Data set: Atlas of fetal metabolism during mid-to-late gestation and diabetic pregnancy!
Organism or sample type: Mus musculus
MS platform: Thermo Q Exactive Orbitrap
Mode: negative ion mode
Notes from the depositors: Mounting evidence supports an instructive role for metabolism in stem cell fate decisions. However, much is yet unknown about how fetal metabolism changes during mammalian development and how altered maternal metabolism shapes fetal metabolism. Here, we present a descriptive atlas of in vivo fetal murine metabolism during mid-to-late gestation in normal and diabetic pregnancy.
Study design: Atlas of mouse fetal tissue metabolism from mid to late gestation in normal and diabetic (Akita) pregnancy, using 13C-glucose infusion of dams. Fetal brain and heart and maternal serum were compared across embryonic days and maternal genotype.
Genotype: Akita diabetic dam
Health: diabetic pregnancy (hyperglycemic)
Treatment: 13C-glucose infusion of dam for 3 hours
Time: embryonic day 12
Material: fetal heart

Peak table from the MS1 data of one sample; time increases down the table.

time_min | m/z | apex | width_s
10.96 | 347.9859 | 1.3e4 | 81
10.96 | 194.9444 | 1.3e4 | 172
10.96 | 166.0599 | 1.1e4 | 24
10.96 | 280.8717 | 1.0e4 | 88
10.96 | 236.9201 | 9.6e3 | 81
11.01 | 183.0027 | 2.3e5 | 17
11.01 | 139.0132 | 2.2e5 | 17
11.01 | 206.0453 | 1.5e5 | 439
11.01 | 156.9414 | 1.5e5 | 105
11.01 | 228.9304 | 1.2e5 | 99
11.01 | 222.9135 | 9.5e4 | 102
11.01 | 158.9423 | 8.2e4 | 102
11.01 | 204.9117 | 6.7e4 | 102
11.01 | 118.9498 | 6.3e4 | 109
11.01 | 308.0559 | 5.4e4 | 132
11.01 | 290.0279 | 5.4e4 | 102
11.01 | 286.0118 | 3.5e4 | 102
11.01 | 154.9455 | 3.4e4 | 78
11.01 | 192.9179 | 3.2e4 | 95
11.01 | 264.9071 | 2.9e4 | 88
11.01 | 249.1438 | 2.3e4 | 17
11.01 | 307.9937 | 2.2e4 | 88
11.01 | 128.0700 | 1.9e4 | 37
11.01 | 139.9972 | 1.6e4 | 17
11.01 | 306.8959 | 1.5e4 | 88
11.01 | 174.9162 | 1.4e4 | 91
11.01 | 95.0234 | 1.3e4 | 24
11.01 | 355.9991 | 1.1e4 | 85
11.01 | 260.8910 | 9.9e3 | 67
11.08 | 189.1230 | 3.6e4 | 17
11.08 | 162.9589 | 2.9e4 | 88
11.08 | 328.8777 | 2.2e4 | 85
11.08 | 258.8904 | 1.9e4 | 98
11.08 | 355.0961 | 1.4e4 | 115
11.08 | 211.1046 | 1.2e4 | 17
11.08 | 213.0024 | 1.1e4 | 27
11.08 | 231.9138 | 1.1e4 | 88
11.13 | 170.9952 | 1.0e5 | 95
11.13 | 304.0594 | 8.7e4 | 17
11.13 | 304.0772 | 7.7e4 | 20
